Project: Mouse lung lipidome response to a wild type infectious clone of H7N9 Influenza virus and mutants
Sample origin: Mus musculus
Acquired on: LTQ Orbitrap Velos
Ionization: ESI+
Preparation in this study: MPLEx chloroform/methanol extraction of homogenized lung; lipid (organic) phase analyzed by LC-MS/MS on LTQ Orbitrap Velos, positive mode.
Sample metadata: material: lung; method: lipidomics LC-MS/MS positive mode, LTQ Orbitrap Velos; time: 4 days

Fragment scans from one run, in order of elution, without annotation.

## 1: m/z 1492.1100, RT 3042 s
732.6042	549
733.6035	894
734.6001	609
746.6504	72
747.5834	109
748.6085	91
758.6018	607
759.5970	999
760.5720	659
772.6448	67
773.6389	146
774.6758	124
818.7053	13
844.8129	13
915.7238	26
916.6442	72
917.7516	38
941.7971	33
942.7269	68
943.7091	55
1432.2776	16
1433.1838	102

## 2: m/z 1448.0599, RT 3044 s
668.3094	44
676.3418	188
680.6329	65
690.5448	999
698.4943	67
715.8376	167
716.5398	215
742.8456	116
746.4023	164
755.6923	33
758.8280	287
782.8705	87
873.6853	134
953.2819	97
1263.2009	56
1297.2080	175
1350.4307	75
1389.0603	124
1430.1450	87

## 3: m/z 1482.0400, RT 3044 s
122.1647	47
124.9989	90
168.0044	38
183.9966	42
184.0723	999
185.0758	212
196.1176	40
214.8258	43
230.8518	40
252.1400	43
311.1059	41
315.0107	44
321.2648	41
490.4547	44
791.2383	40
815.8341	45
952.3792	45
1022.4842	49
1073.2054	42
1244.3550	72
1268.4618	43
1297.2401	174

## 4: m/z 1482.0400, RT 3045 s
625.6870	146
716.7173	132
720.5566	221
721.7357	563
722.5623	999
723.6244	465
724.5286	166
732.6532	145
734.7706	165
748.6831	370
749.6436	756
750.6554	270
759.7303	373
760.7761	651
761.6608	562
762.7725	184
766.6324	175
774.9556	315
775.6253	230
776.6583	242
916.8610	126
944.7024	170

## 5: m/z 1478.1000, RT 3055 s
720.6163	795
721.5372	20
734.5973	123
758.6450	999
759.5968	24
772.6782	141
805.6963	14
843.8514	12
903.6948	43
941.6981	59
1419.1871	48

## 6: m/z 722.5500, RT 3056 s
124.9992	30
146.9809	91
184.0722	999
185.0759	240
186.0766	101
576.5057	23
598.4860	29

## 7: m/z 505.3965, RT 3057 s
155.0802	50
184.1035	137
235.2131	37
281.1124	75
283.1164	99
343.1642	47
347.3508	47
364.2668	38
417.1226	66
423.3437	73
431.4698	56
442.2745	73
446.4476	82
447.5270	128
449.5233	50
459.5041	64
460.3427	511
469.5514	91
487.4029	999
488.4332	244
489.5398	37
497.4942	45

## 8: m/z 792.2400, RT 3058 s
184.0037	491
184.9701	85
550.3170	23
551.3691	47
606.5972	50
607.6689	27
649.5677	40
650.5609	346
651.5651	999
652.4497	17
732.5920	14
743.0249	11
773.5747	39
774.6663	17

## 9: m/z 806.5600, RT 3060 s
184.0175	999
496.3906	20
550.4331	17
621.5261	30
622.5496	47
623.6062	159
665.5770	13
745.6393	34
746.5897	339
747.5665	904
748.4965	20
788.6942	36

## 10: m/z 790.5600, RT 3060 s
184.0649	671
480.3833	19
550.3998	84
605.6210	916
606.6135	13
648.6332	65
649.5936	999
650.4933	24
731.6219	14
732.6304	75
746.6013	63
747.5460	35
772.6420	46

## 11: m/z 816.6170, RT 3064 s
184.1426	52
629.6160	15
630.6309	24
631.5875	294
633.5114	11
675.6110	419
676.6780	17
756.6315	15
757.7113	32
758.6481	999
759.6061	28
798.6547	61

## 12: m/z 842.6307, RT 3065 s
95.0852	25
104.1063	16
107.0854	10
109.1006	12
119.0857	10
124.9991	31
131.0853	10
133.1010	15
184.0723	999
185.0759	13
207.0516	207
208.0544	16
305.9792	26
655.5607	15
656.5684	19
657.5693	140
659.5016	19
701.5447	16

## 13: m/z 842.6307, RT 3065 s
184.0019	54
206.9670	14
636.6179	17
655.6627	111
656.6965	182
657.6080	999
658.3262	51
659.4537	11
701.6068	107
782.8184	27
783.6008	60
784.6261	193
824.6096	35
825.6189	13

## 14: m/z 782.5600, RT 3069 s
184.0188	999
496.4493	17
526.3743	16
598.5355	47
599.4945	22
721.5669	36
722.5140	331
723.5155	202

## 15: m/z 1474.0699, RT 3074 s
559.5541	174
571.4708	105
585.5792	75
676.7754	57
683.5428	91
690.6696	176
691.7094	100
692.6454	77
695.6635	180
732.7687	81
734.7786	157
742.5740	634
746.6643	142
754.6547	999
758.7780	50
768.8545	63
784.6729	513
785.4773	145
874.8070	84
967.8032	89
1073.9409	58
1414.9344	110

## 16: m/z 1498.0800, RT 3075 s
706.6488	627
707.6508	421
708.6526	231
720.8220	202
732.6678	144
766.5480	158
781.9605	156
790.7699	251
791.7076	628
792.6593	999
806.4293	162
808.8604	264
890.7509	119
899.5381	126
983.8546	149
1133.0204	132
1138.4479	119
1263.9755	142
1315.3110	145
1357.2208	173
1439.1912	317
1480.2188	188

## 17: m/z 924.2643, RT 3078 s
281.1257	20
320.0933	23
340.9636	42
355.1166	274
371.1720	139
429.1119	422
445.2239	78
446.5392	20
503.2343	20
540.3245	41
577.1479	48
592.5005	24
638.6976	27
693.6575	24
769.1310	31
784.6616	25
864.5243	34
865.4121	44
887.3323	38
889.2417	999
907.0150	38
907.7268	21

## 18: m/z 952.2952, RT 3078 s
206.9719	25
249.0935	21
267.0109	77
269.0776	22
281.0620	168
297.1023	30
341.0399	145
355.1143	607
371.1803	310
429.0896	999
445.0050	144
502.5441	22
503.2236	109
519.2067	62
530.5130	25
577.2618	46
667.2601	53
838.9414	22
873.1066	22
888.5002	45
889.3254	386
893.7693	24

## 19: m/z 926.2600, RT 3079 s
207.0092	83
224.0453	44
281.1472	45
311.2361	77
343.0580	107
355.1015	132
356.2658	103
357.1200	121
418.4765	60
429.1128	116
430.0439	216
431.2239	78
446.1082	73
505.2327	133
578.3990	46
602.4663	48
628.5591	53
780.5769	70
781.4619	41
890.4623	184
891.3840	999
907.7158	51

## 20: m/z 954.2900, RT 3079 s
269.1742	235
281.0586	380
341.0760	228
343.0941	313
355.1590	333
356.1270	555
357.0798	403
371.2173	331
372.0601	281
429.2456	939
430.2054	831
431.1882	999
445.3087	152
447.1887	239
503.2882	135
519.2074	146
612.8804	197
630.7407	383
792.7206	135
854.8013	142
890.3525	324
891.3309	859

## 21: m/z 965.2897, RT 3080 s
357.0475	352
366.2603	358
495.5134	539
513.4580	999
518.3427	573
519.0928	482
567.4482	273
623.5260	262
683.7788	402
684.7550	380
782.6317	296
867.4076	488
882.7098	440
883.8701	630
905.6871	149
906.8352	916
930.0228	664
948.0687	599

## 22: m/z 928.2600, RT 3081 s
341.0110	139
355.1243	78
356.2208	194
357.2237	79
358.1977	81
373.1002	114
429.1289	95
431.4128	236
432.2378	247
448.2251	192
495.3293	77
507.2832	93
540.0344	76
586.6477	125
588.3876	71
682.5660	116
787.9222	77
891.9401	115
892.7347	339
893.4490	999
909.7577	84
910.7823	331

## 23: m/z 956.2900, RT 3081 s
267.0659	251
281.0418	213
283.0773	139
343.1291	194
344.0941	129
355.1673	153
356.1116	237
357.1637	374
359.1841	200
373.1746	238
375.3038	190
429.1857	290
430.2912	355
431.1598	999
432.1470	201
433.0157	196
447.1827	134
613.4566	311
653.8043	299
892.0923	160
893.2095	531
924.7477	122

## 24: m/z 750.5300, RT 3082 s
184.0197	24
266.2705	32
267.2665	26
268.2584	14
364.2950	716
365.2790	999
366.2835	497
385.2799	177
386.2871	383
387.3037	290
388.3185	13
609.5483	41
731.6071	32
732.5585	375
733.2432	14

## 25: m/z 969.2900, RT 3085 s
390.2849	306
429.2973	487
432.4720	107
785.6166	131
824.0887	128
839.9547	158
910.9091	345
951.4810	999

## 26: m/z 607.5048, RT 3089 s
135.0393	37
163.1765	20
185.1498	28
199.2284	21
223.1888	35
249.2865	24
261.2596	39
265.2245	37
266.2523	38
267.2327	58
277.3263	26
279.2869	999
291.2913	30
293.2141	26
309.2323	45
495.4149	98
533.6364	27
551.3698	753
551.9727	42
571.5913	30
589.5776	150
590.5059	56

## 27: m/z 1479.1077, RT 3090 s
720.6477	581
721.6310	873
722.6112	414
732.6494	27
734.6482	65
735.7034	94
736.6804	70
748.7125	59
758.6382	541
759.6611	999
760.6763	493
772.6665	63
773.6895	77
774.7321	77
790.7406	31
904.6887	51
905.7338	38
941.7499	40
942.8837	58
943.7015	19
1420.1493	21
1421.0973	131

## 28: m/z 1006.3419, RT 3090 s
283.1111	338
294.1793	377
356.2522	309
462.2060	387
611.7842	403
618.6185	630
635.6627	333
705.6014	439
708.7996	527
718.9275	479
721.9711	349
736.5530	440
825.7273	464
850.1333	374
887.7147	659
944.8167	467
946.8373	999
948.7522	846
950.0992	426
961.8918	677
989.1780	920
990.0474	945

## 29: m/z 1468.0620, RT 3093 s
676.8059	146
706.7869	104
708.6255	93
720.6162	346
722.6305	179
732.7120	230
733.6859	514
734.6562	999
735.6656	706
736.6292	272
746.8022	348
747.7230	133
748.6345	482
760.6010	260
761.8702	187
773.8105	222
774.8177	93
857.6188	100
947.7747	104
1285.0170	108
1409.0725	99
1449.7063	119

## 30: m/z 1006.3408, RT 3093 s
220.1490	159
264.1624	323
429.1835	162
450.2560	264
577.1924	161
596.6937	163
626.5146	149
641.6907	167
684.8102	158
778.5704	155
868.8647	184
873.4008	305
888.9310	185
912.1218	262
912.8851	157
924.9930	397
926.7504	222
949.6536	162
961.6033	220
973.9778	152
988.0630	253
988.8252	999

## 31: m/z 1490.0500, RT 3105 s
706.6945	79
720.6699	12
732.6284	924
733.3896	31
746.6464	139
758.6665	999
759.4808	36
772.6826	126
784.6600	96
798.7322	19
817.7880	10
843.6895	13
915.7393	63
941.7052	37
1431.1597	70

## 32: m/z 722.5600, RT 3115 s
124.9990	15
146.9813	14
184.0723	999
185.0759	245
186.0766	109
598.4850	12
722.5562	21

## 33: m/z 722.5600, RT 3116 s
184.0251	999
185.0031	327
186.0133	138
359.3256	13
362.2455	29
364.2801	28
598.6334	82
624.6744	10
704.4957	19
705.4941	11

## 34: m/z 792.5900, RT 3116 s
184.0344	959
185.0369	66
185.9971	13
264.2417	17
482.4074	16
550.4265	16
551.3638	34
552.4124	15
605.6235	12
606.6764	22
607.6744	113
609.4795	10
612.6725	34
630.7133	10
650.6962	24
651.5942	999
652.3693	49
774.6448	13
792.5962	153

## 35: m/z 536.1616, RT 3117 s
147.0651	55
149.0443	702
167.0547	157
207.0314	12
221.0835	139
223.0627	86
225.0420	99
239.0941	70
265.0187	11
281.0501	781
283.0294	30
285.0085	16
299.0607	999
324.9855	19
326.9645	106
341.0168	88
344.9751	381
355.0685	28
359.0274	137
399.0042	17
415.0352	151

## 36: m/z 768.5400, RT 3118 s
95.0853	28
109.1007	18
117.0540	20
121.1006	16
123.1165	13
124.9993	17
146.9811	430
184.0723	999
185.0759	86
186.0768	30
207.0518	18
339.2871	22
340.2911	38
341.2961	20
453.2369	15
563.5009	208
585.4821	487
625.5146	33
626.5186	59
627.5242	569
709.4745	249
768.5479	146

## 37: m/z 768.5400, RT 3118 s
184.0271	87
185.0016	10
585.5365	109
599.5992	10
625.5962	64
626.6124	144
627.5510	999
628.1524	43
709.4918	650
710.2144	20

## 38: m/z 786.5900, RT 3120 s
184.0312	999
185.0302	214
186.0322	81
645.6095	16
743.6227	60

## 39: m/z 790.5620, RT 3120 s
184.0146	400
480.3498	11
550.3827	63
605.5885	999
606.6053	25
648.5755	15
649.5730	239
731.5758	10
732.5846	41
746.5743	20
747.6069	16
772.5099	18

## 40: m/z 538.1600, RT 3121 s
281.0156	95
282.0095	51
283.0115	124
504.2611	21
505.1024	386
520.2814	52
521.1121	999
521.7565	35

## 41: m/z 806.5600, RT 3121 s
184.0058	245
623.5540	175
665.5884	19
746.7159	80
747.5402	999
748.5186	112
788.6143	17

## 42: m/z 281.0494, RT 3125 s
123.1395	80
125.0735	36
137.1436	33
150.0729	30
151.1953	45
153.1125	30
163.1835	31
169.1061	48
177.1938	40
183.1667	73
193.2026	69
197.1270	31
206.1357	39
207.0514	42
211.1704	37
221.2542	117
235.2408	30
236.0976	37
245.1545	153
262.0645	47
263.1469	999
264.1617	97

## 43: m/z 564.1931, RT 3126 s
121.0497	66
137.0760	90
181.1974	67
219.1436	65
237.2404	69
251.3090	80
282.2802	78
298.3441	87
346.2539	498
423.2716	84
437.2712	81
476.1840	80
502.3006	65
503.4335	140
504.4963	153
518.3311	115
519.3849	265
531.9285	69
534.6276	93
545.6665	362
546.5720	999
547.3944	521

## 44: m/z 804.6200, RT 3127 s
183.9958	50
605.5895	60
619.6678	73
621.5293	169
622.6067	15
635.6497	11
663.5621	420
664.2914	15
681.4558	33
744.7167	28
745.5142	999
746.5732	202
761.4941	46
786.6112	55

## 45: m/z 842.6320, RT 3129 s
184.0711	30
655.7031	79
656.6196	106
657.6378	805
658.5759	20
659.5370	21
701.6277	123
744.6642	11
783.4126	175
784.6519	999
785.5750	26
824.7356	40
825.6366	15

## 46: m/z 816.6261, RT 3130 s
184.0051	756
185.1031	12
506.4120	16
550.3340	112
577.5781	14
629.6882	42
630.8278	67
631.5985	999
632.6127	40
675.5745	125
718.7292	15
732.6561	22
755.7109	18
756.5948	251
757.5609	200
758.6069	220
773.6731	15
797.7292	18
798.7065	104

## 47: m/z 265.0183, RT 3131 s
109.0561	122
131.0908	117
135.1132	53
139.1424	59
140.1678	57
145.0814	51
149.0784	52
151.1690	73
153.0754	52
167.1351	80
181.0124	82
189.2283	75
203.1888	67
205.1126	260
207.1307	139
219.1706	235
221.2621	66
223.2471	56
229.0288	119
237.2707	43
247.1622	999
248.1885	65

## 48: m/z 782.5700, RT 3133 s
184.0172	999
496.4662	20
526.4602	13
598.5585	35
599.5203	14
641.6821	14
721.7173	23
722.5676	253
723.5627	130
724.5922	24

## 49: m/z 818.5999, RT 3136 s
184.0681	999
508.5310	16
633.6820	67
635.5936	48
677.6680	144
758.6393	25
759.5758	232
760.7063	16
800.6490	16

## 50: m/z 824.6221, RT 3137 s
184.0541	999
185.0120	152
186.1034	27
221.0463	43
262.0943	68
464.4063	33
526.1378	29
625.7229	45
627.7515	57
639.7094	185
641.5714	27
683.5641	63
742.6892	149
743.7355	26
764.5742	162
765.5701	427
766.6360	730
767.3621	25
790.7256	25
805.8745	31
806.7037	321
807.7589	86

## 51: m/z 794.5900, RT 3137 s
184.0297	999
185.0146	171
186.0256	44
527.4120	11
611.5935	34
653.5873	19
735.5405	191

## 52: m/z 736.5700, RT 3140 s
124.9992	31
184.0723	999
185.0759	256
186.0767	112

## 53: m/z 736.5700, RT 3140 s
184.0408	999
185.0306	255
186.0404	118
497.3823	14

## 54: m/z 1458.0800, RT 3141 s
690.9102	26
692.6881	999
706.7256	92
716.6340	35
721.7285	142
722.6371	117
723.5938	130
734.5197	43
735.6139	125
736.5970	276
737.7037	76
738.7266	57
742.7517	132
749.6621	36
766.6385	527
767.5427	48
768.6838	30
780.6189	63
821.7122	24
949.8468	72
1399.3186	105
1412.2345	28

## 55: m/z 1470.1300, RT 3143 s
734.6991	641
735.6676	999
736.6429	574
737.4196	24
748.6810	91
749.6890	167
750.6609	85
820.8335	12
917.7634	31
918.7369	58
919.7461	46
1411.2788	59

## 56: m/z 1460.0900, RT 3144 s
692.6567	805
693.6624	239
694.6989	88
706.8171	172
707.8577	116
716.6650	169
718.6067	291
726.4438	138
729.1984	128
732.7990	128
742.6919	184
743.6544	190
767.6571	509
768.6803	999
769.4265	143
781.6771	83
783.0604	178
826.4364	111
853.5657	125
858.7634	113
875.6600	98
951.8372	127

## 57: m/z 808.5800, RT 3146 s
183.9808	999
185.0067	15
623.6143	14
624.6741	30
625.6171	18
747.5599	18
748.5433	219
749.5083	106
790.6309	15

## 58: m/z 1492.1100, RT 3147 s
573.5625	15
574.5328	21
697.6285	19
698.5070	28
699.6646	13
734.6160	812
735.6064	13
746.5591	22
748.7042	115
749.7402	22
756.6248	91
757.6671	152
758.6450	999
759.5339	29
760.6425	14
772.7397	143
819.7166	11
917.8044	34
941.7174	55
1433.1824	44

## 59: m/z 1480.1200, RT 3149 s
734.6132	879
735.6389	25
736.6986	11
746.6282	999
747.5002	28
748.6387	128
749.6173	11
760.6459	146
819.7504	10
831.8269	14
917.6753	64
929.7299	58
1113.1770	17
1421.2018	54

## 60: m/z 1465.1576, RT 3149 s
713.6521	20
730.7043	11
731.6576	621
732.5109	22
734.5762	785
735.3100	32
745.7627	43
748.6195	90
837.7845	20
858.6534	13
914.8363	16
917.6558	999
918.7955	22
1406.1635	14
